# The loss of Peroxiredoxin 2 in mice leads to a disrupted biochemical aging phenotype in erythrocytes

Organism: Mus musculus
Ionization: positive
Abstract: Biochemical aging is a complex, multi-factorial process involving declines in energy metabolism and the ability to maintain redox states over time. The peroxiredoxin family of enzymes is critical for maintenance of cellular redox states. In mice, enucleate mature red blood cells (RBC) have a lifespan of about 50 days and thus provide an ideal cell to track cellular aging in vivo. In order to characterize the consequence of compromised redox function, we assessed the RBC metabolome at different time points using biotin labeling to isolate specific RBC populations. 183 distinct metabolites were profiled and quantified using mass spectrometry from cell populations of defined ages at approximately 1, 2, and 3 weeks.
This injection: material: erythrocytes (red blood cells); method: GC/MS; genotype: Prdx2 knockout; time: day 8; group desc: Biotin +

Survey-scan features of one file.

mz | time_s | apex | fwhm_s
147.1 | 360 | 1.2e6 | 2
171.1 | 360 | 3.0e5 | 2
72.6 | 365 | 3.3e5 | 3
170.2 | 368 | 3.7e5 | 2
313.4 | 371 | 1.5e6 | 2
311.7 | 371 | 4.4e5 | 2
224.1 | 371 | 3.2e5 | 2
299.0 | 371 | 1.8e8 | 1
314.1 | 371 | 2.2e7 | 1
207.1 | 371 | 9.2e6 | 1
283.1 | 371 | 9.2e6 | 1
211.0 | 371 | 8.6e6 | 1
193.0 | 371 | 6.1e6 | 1
191.0 | 371 | 6.1e6 | 1
147.1 | 371 | 6.0e6 | 1
296.4 | 371 | 4.6e6 | 1
225.1 | 371 | 4.5e6 | 1
297.3 | 371 | 4.4e6 | 3
131.1 | 371 | 2.7e6 | 1
59.1 | 371 | 2.0e6 | 1
115.0 | 371 | 1.9e6 | 1
192.1 | 371 | 1.8e6 | 1
119.0 | 371 | 1.7e6 | 1
295.0 | 371 | 1.7e6 | 1
181.0 | 371 | 1.5e6 | 1
137.0 | 371 | 1.3e6 | 1
206.2 | 371 | 1.2e6 | 1
221.1 | 371 | 1.2e6 | 1
117.0 | 371 | 1.2e6 | 1
121.0 | 371 | 1.1e6 | 1
132.0 | 371 | 1.1e6 | 1
151.1 | 371 | 1.0e6 | 1
71.1 | 371 | 1.0e6 | 1
149.1 | 371 | 7.7e5 | 1
179.0 | 371 | 7.0e5 | 1
61.1 | 371 | 5.9e5 | 1
57.1 | 371 | 5.8e5 | 1
204.2 | 371 | 5.5e5 | 1
177.1 | 371 | 5.4e5 | 1
253.0 | 371 | 4.9e5 | 1
292.7 | 371 | 4.7e5 | 1
146.1 | 371 | 4.1e5 | 1
255.0 | 371 | 3.9e5 | 1
291.7 | 371 | 3.7e5 | 1
270.1 | 371 | 3.4e5 | 1
222.2 | 371 | 3.4e5 | 1
180.1 | 371 | 3.3e5 | 1
118.0 | 371 | 2.8e5 | 2
188.1 | 371 | 2.8e5 | 2
73.0 | 371 | 6.7e7 | 1
133.0 | 371 | 1.2e7 | 1
297.0 | 371 | 5.6e6 | 2
91.1 | 371 | 3.3e6 | 1
295.8 | 371 | 3.0e6 | 1
312.9 | 371 | 2.6e6 | 1
205.1 | 371 | 2.1e6 | 1
189.1 | 371 | 1.9e6 | 1
77.0 | 371 | 1.7e6 | 1
148.1 | 371 | 1.2e6 | 1
103.0 | 371 | 1.2e6 | 1
190.1 | 371 | 1.1e6 | 1
210.1 | 371 | 1.1e6 | 2
105.0 | 371 | 1.0e6 | 1
269.1 | 371 | 1.0e6 | 1
294.2 | 371 | 8.9e5 | 1
162.2 | 371 | 8.8e5 | 1
267.1 | 371 | 7.2e5 | 1
165.0 | 371 | 7.1e5 | 1
90.2 | 371 | 6.7e5 | 1
282.2 | 371 | 6.5e5 | 1
293.3 | 371 | 6.1e5 | 1
145.4 | 371 | 5.6e5 | 1
183.0 | 371 | 5.4e5 | 1
116.1 | 371 | 5.4e5 | 1
167.0 | 371 | 5.2e5 | 1
89.0 | 371 | 5.1e5 | 1
120.1 | 371 | 5.0e5 | 1
58.1 | 371 | 5.0e5 | 1
163.1 | 371 | 4.9e5 | 1
311.0 | 371 | 4.8e5 | 1
78.1 | 371 | 4.4e5 | 2
104.0 | 371 | 3.8e5 | 1
123.0 | 371 | 3.8e5 | 1
223.1 | 371 | 3.6e5 | 1
197.0 | 371 | 3.6e5 | 1
280.5 | 371 | 3.5e5 | 1
107.0 | 371 | 3.2e5 | 1
87.1 | 371 | 3.0e5 | 1
55.1 | 371 | 2.8e5 | 1
92.1 | 372 | 2.7e6 | 1
130.7 | 372 | 1.0e6 | 1
65.0 | 372 | 5.0e5 | 1
70.1 | 373 | 1.0e6 | 1
160.1 | 373 | 4.6e5 | 1
170.2 | 374 | 4.5e5 | 2
73.0 | 384 | 1.6e6 | 3
142.1 | 386 | 1.9e6 | 1
147.1 | 393 | 6.6e5 | 2
73.0 | 405 | 2.0e6 | 3
207.1 | 406 | 1.4e6 | 3
72.1 | 406 | 3.0e5 | 1
144.2 | 407 | 2.8e5 | 1
218.2 | 414 | 1.5e6 | 1
100.0 | 414 | 2.8e5 | 1
73.0 | 414 | 2.9e6 | 1
204.2 | 414 | 2.4e6 | 1
256.2 | 415 | 3.7e5 | 1
241.1 | 415 | 2.6e6 | 1
255.3 | 415 | 2.8e5 | 1
73.1 | 422 | 8.4e5 | 2
216.2 | 422 | 4.1e5 | 1
72.1 | 422 | 4.4e5 | 2
72.5 | 425 | 3.9e5 | 1
112.1 | 426 | 3.8e5 | 1
73.0 | 426 | 1.3e6 | 2
218.2 | 426 | 4.0e5 | 1
219.2 | 426 | 3.7e5 | 1
126.1 | 444 | 4.1e6 | 1
75.1 | 444 | 3.0e5 | 2
91.0 | 470 | 4.0e6 | 1
92.1 | 470 | 3.6e6 | 1
190.2 | 470 | 1.1e6 | 1
57.1 | 470 | 5.2e5 | 1
281.1 | 470 | 4.9e5 | 1
105.1 | 470 | 3.7e5 | 1
191.2 | 470 | 2.9e5 | 1
73.1 | 470 | 1.2e6 | 3
78.0 | 470 | 3.5e5 | 2
65.1 | 470 | 3.3e5 | 2
90.0 | 470 | 3.2e5 | 1
77.0 | 470 | 3.8e5 | 2
73.1 | 473 | 1.7e6 | 1
233.2 | 473 | 2.9e5 | 1
147.1 | 473 | 8.8e5 | 2
72.5 | 473 | 3.6e5 | 1
194.7 | 484 | 2.8e5 | 2
196.1 | 484 | 7.5e6 | 1
73.0 | 484 | 4.2e6 | 1
195.4 | 484 | 1.5e6 | 1
147.1 | 484 | 8.7e5 | 2
77.0 | 484 | 5.4e5 | 2
270.2 | 484 | 4.5e5 | 1
72.4 | 485 | 5.9e5 | 2
232.1 | 487 | 5.9e5 | 1
258.0 | 489 | 3.7e5 | 2
155.1 | 489 | 3.4e5 | 2
72.2 | 489 | 3.1e5 | 2
156.1 | 489 | 3.4e6 | 1
73.0 | 489 | 2.7e6 | 2
230.2 | 489 | 3.8e5 | 2
73.1 | 503 | 6.1e5 | 2
142.1 | 528 | 1.1e6 | 1
70.1 | 528 | 5.0e5 | 1
206.7 | 528 | 2.9e5 | 1
246.3 | 529 | 9.6e5 | 2
128.1 | 529 | 3.2e5 | 1
245.6 | 529 | 2.8e5 | 1
73.1 | 529 | 1.4e6 | 1
246.2 | 529 | 1.3e6 | 2
147.1 | 529 | 7.1e5 | 2
75.0 | 529 | 3.1e5 | 2
73.1 | 545 | 4.9e5 | 3
451.2 | 545 | 3.7e5 | 1
91.1 | 558 | 3.0e6 | 1
218.3 | 558 | 9.1e5 | 1
105.1 | 558 | 2.9e5 | 1
92.1 | 558 | 3.0e6 | 1
133.1 | 558 | 3.5e5 | 1
277.2 | 561 | 3.9e6 | 1
292.3 | 561 | 1.7e6 | 1
73.0 | 561 | 4.6e6 | 1
221.2 | 561 | 8.9e5 | 1
57.2 | 561 | 7.8e5 | 2
72.3 | 561 | 4.2e5 | 2
73.1 | 565 | 7.3e5 | 2
156.1 | 565 | 3.8e5 | 1
84.1 | 565 | 5.4e5 | 1
72.3 | 573 | 3.8e5 | 2
226.0 | 573 | 3.4e5 | 1
127.6 | 573 | 2.9e5 | 2
73.0 | 574 | 5.6e6 | 1
227.2 | 574 | 3.1e6 | 1
147.1 | 574 | 2.4e6 | 1
203.2 | 574 | 1.9e6 | 1
128.1 | 574 | 8.6e5 | 1
317.3 | 574 | 8.0e5 | 1
146.4 | 574 | 6.1e5 | 2
156.1 | 574 | 5.8e5 | 1
216.2 | 574 | 5.6e5 | 1
126.0 | 574 | 4.8e5 | 2
318.3 | 574 | 3.6e5 | 1
155.1 | 574 | 3.4e5 | 1
188.2 | 574 | 3.3e5 | 1
131.1 | 574 | 3.2e5 | 1
269.9 | 583 | 4.2e5 | 2
73.0 | 583 | 1.9e7 | 1
117.0 | 583 | 1.4e7 | 1
271.2 | 583 | 1.3e7 | 1
129.1 | 583 | 5.8e6 | 1
132.1 | 583 | 4.1e6 | 1
145.1 | 583 | 2.8e6 | 1
74.1 | 583 | 2.4e6 | 2
69.1 | 583 | 1.3e6 | 1
227.2 | 583 | 8.0e5 | 1
201.2 | 583 | 5.8e5 | 1
143.1 | 583 | 5.4e5 | 1
243.2 | 583 | 4.8e5 | 1
144.2 | 583 | 4.6e5 | 2
83.1 | 583 | 4.4e5 | 1
115.1 | 583 | 4.1e5 | 1
159.1 | 583 | 4.1e5 | 1
59.1 | 583 | 3.8e5 | 1
268.8 | 583 | 3.4e5 | 2
67.2 | 583 | 3.3e5 | 2
58.1 | 583 | 3.2e5 | 1
70.2 | 583 | 3.1e5 | 1
75.0 | 583 | 1.5e7 | 1
55.1 | 583 | 3.1e6 | 1
131.1 | 583 | 2.7e6 | 1
116.0 | 583 | 1.4e6 | 2
72.0 | 583 | 1.3e6 | 1
128.4 | 583 | 1.0e6 | 2
57.1 | 583 | 9.3e5 | 1
270.3 | 583 | 9.2e5 | 1
61.1 | 583 | 6.1e5 | 1
269.4 | 583 | 5.8e5 | 1
95.1 | 583 | 5.8e5 | 1
56.1 | 583 | 5.8e5 | 1
67.0 | 583 | 5.3e5 | 2
98.1 | 583 | 4.7e5 | 1
97.1 | 583 | 4.4e5 | 1
81.1 | 583 | 4.4e5 | 1
71.1 | 583 | 4.1e5 | 2
185.2 | 583 | 4.0e5 | 1
54.1 | 583 | 3.3e5 | 1
105.0 | 583 | 2.8e5 | 1
72.4 | 583 | 1.6e6 | 2
356.9 | 584 | 2.8e5 | 2
299.1 | 584 | 9.8e5 | 1
357.2 | 584 | 5.4e5 | 1
253.1 | 590 | 6.5e5 | 1
73.0 | 590 | 1.7e6 | 2
156.1 | 590 | 1.0e6 | 1
155.2 | 590 | 5.3e5 | 1
72.6 | 591 | 9.6e5 | 2
147.1 | 591 | 5.5e5 | 4
75.1 | 591 | 3.6e5 | 2
299.2 | 591 | 3.8e5 | 3
315.2 | 592 | 3.1e5 | 3
299.1 | 601 | 1.7e6 | 1
357.2 | 601 | 1.2e6 | 1
315.1 | 601 | 6.4e5 | 1
387.2 | 601 | 5.7e5 | 1
71.4 | 601 | 2.9e5 | 2
218.1 | 602 | 2.0e7 | 1
226.1 | 602 | 8.7e6 | 1
228.1 | 602 | 3.4e6 | 1
300.2 | 602 | 1.4e6 | 1
225.1 | 602 | 9.8e5 | 1
211.1 | 602 | 7.7e5 | 1
133.0 | 602 | 6.3e5 | 1
101.1 | 602 | 5.6e5 | 1
302.1 | 602 | 5.3e5 | 1
131.0 | 602 | 4.9e5 | 1
132.1 | 602 | 4.6e5 | 1
224.2 | 602 | 3.6e5 | 2
102.1 | 602 | 3.2e5 | 1
215.2 | 602 | 3.1e5 | 1
99.4 | 602 | 3.0e5 | 1
73.0 | 602 | 2.0e7 | 1
147.1 | 602 | 4.3e6 | 1
100.1 | 602 | 1.8e6 | 1
217.1 | 602 | 1.3e6 | 1
125.0 | 602 | 7.3e5 | 1
59.1 | 602 | 5.5e5 | 1
215.8 | 602 | 5.3e5 | 2
146.2 | 602 | 5.3e5 | 2
130.0 | 602 | 4.4e5 | 1
103.0 | 602 | 3.9e5 | 1
145.3 | 602 | 3.2e5 | 1
77.1 | 602 | 2.9e5 | 1
71.0 | 602 | 2.8e5 | 2
73.1 | 607 | 9.8e5 | 2
142.2 | 607 | 5.4e5 | 1
174.2 | 607 | 3.1e5 | 1
73.1 | 620 | 4.5e5 | 2
73.1 | 630 | 1.4e6 | 2
72.4 | 630 | 4.3e5 | 1
92.1 | 636 | 4.1e6 | 1
91.1 | 636 | 2.9e6 | 1
246.3 | 636 | 6.4e5 | 1
133.1 | 636 | 4.0e5 | 1
57.1 | 636 | 4.0e5 | 1
154.1 | 643 | 2.9e5 | 2
73.1 | 644 | 2.8e6 | 1
174.2 | 644 | 1.6e6 | 1
317.2 | 644 | 1.6e6 | 1
156.2 | 644 | 9.6e5 | 1
147.1 | 644 | 6.2e5 | 1
128.1 | 644 | 6.0e5 | 1
230.2 | 644 | 4.7e5 | 1
175.2 | 644 | 3.8e5 | 1
100.1 | 644 | 3.1e5 | 1
73.0 | 681 | 2.1e6 | 1
313.3 | 681 | 1.6e6 | 1
117.0 | 681 | 1.6e6 | 1
75.1 | 681 | 1.2e6 | 1
129.0 | 681 | 9.0e5 | 1
145.1 | 681 | 5.3e5 | 1
132.1 | 681 | 4.8e5 | 1
116.2 | 681 | 4.8e5 | 1
74.1 | 681 | 2.8e5 | 1
312.9 | 682 | 7.5e5 | 2
55.1 | 682 | 3.9e5 | 1
73.0 | 692 | 5.3e5 | 1
92.1 | 697 | 4.5e6 | 1
91.1 | 697 | 3.4e6 | 1
274.4 | 697 | 8.0e5 | 1
57.1 | 697 | 6.0e5 | 1
71.1 | 697 | 3.1e5 | 2
104.1 | 697 | 2.8e5 | 1
275.4 | 697 | 2.8e5 | 1
133.1 | 697 | 5.3e5 | 1
93.0 | 697 | 4.3e5 | 2
105.2 | 697 | 3.7e5 | 1
55.1 | 697 | 3.3e5 | 1
299.2 | 715 | 1.0e6 | 1
73.1 | 715 | 1.0e6 | 1
211.1 | 715 | 4.7e5 | 1
297.1 | 715 | 3.2e5 | 1
147.1 | 716 | 3.7e5 | 16
73.1 | 721 | 7.4e5 | 2
147.1 | 721 | 4.7e5 | 2
72.7 | 723 | 3.2e5 | 2
55.1 | 723 | 2.8e5 | 1
73.1 | 724 | 7.9e5 | 2
75.0 | 724 | 5.8e5 | 2
117.1 | 724 | 2.9e5 | 1
341.4 | 729 | 8.1e5 | 1
73.1 | 729 | 1.4e6 | 2
75.1 | 729 | 1.0e6 | 1
117.1 | 729 | 1.0e6 | 1
129.1 | 729 | 6.4e5 | 1
145.2 | 729 | 4.7e5 | 1
132.1 | 729 | 4.1e5 | 2
55.1 | 729 | 2.9e5 | 1
92.1 | 745 | 3.6e6 | 1
91.1 | 745 | 3.1e6 | 1
302.3 | 745 | 7.7e5 | 1
57.1 | 745 | 4.4e5 | 1
133.1 | 745 | 3.8e5 | 1
55.1 | 745 | 3.6e5 | 1
71.1 | 745 | 3.0e5 | 1
105.1 | 745 | 2.8e5 | 1
90.2 | 745 | 3.4e5 | 2
73.1 | 756 | 6.7e5 | 2
75.1 | 756 | 4.6e5 | 2
79.1 | 756 | 2.9e5 | 1
73.0 | 773 | 5.1e5 | 9
133.1 | 784 | 4.0e5 | 1
92.1 | 784 | 4.3e6 | 1
91.1 | 784 | 2.8e6 | 1
330.4 | 784 | 5.8e5 | 1
57.1 | 784 | 5.7e5 | 1
105.0 | 784 | 3.9e5 | 1
55.1 | 784 | 3.4e5 | 1
71.1 | 784 | 3.1e5 | 1
206.7 | 838 | 4.0e5 | 3
206.3 | 842 | 2.8e5 | 3
206.4 | 855 | 2.8e5 | 2
280.7 | 863 | 3.2e5 | 1
206.5 | 866 | 4.8e5 | 3
206.3 | 876 | 3.7e5 | 1
333.4 | 882 | 2.8e6 | 1
374.5 | 882 | 1.9e6 | 1
359.4 | 882 | 1.8e6 | 1
358.5 | 882 | 7.0e5 | 1
113.1 | 882 | 6.7e5 | 2
449.5 | 882 | 4.7e5 | 1
464.5 | 882 | 4.7e5 | 1
86.1 | 882 | 3.2e5 | 2
343.2 | 882 | 3.0e5 | 2
131.1 | 883 | 5.2e6 | 2
373.5 | 883 | 1.4e6 | 1
125.1 | 883 | 1.3e6 | 2
76.0 | 883 | 1.2e6 | 2
151.2 | 883 | 1.1e6 | 2
150.2 | 883 | 1.0e6 | 2
165.2 | 883 | 1.0e6 | 2
261.3 | 883 | 9.2e5 | 1
124.2 | 883 | 8.8e5 | 2
332.4 | 883 | 8.3e5 | 1
126.2 | 883 | 8.2e5 | 2
164.2 | 883 | 7.8e5 | 2
260.3 | 883 | 7.0e5 | 2
136.2 | 883 | 6.7e5 | 2
139.2 | 883 | 6.1e5 | 2
152.2 | 883 | 5.8e5 | 2
153.2 | 883 | 5.7e5 | 2
220.3 | 883 | 5.5e5 | 2
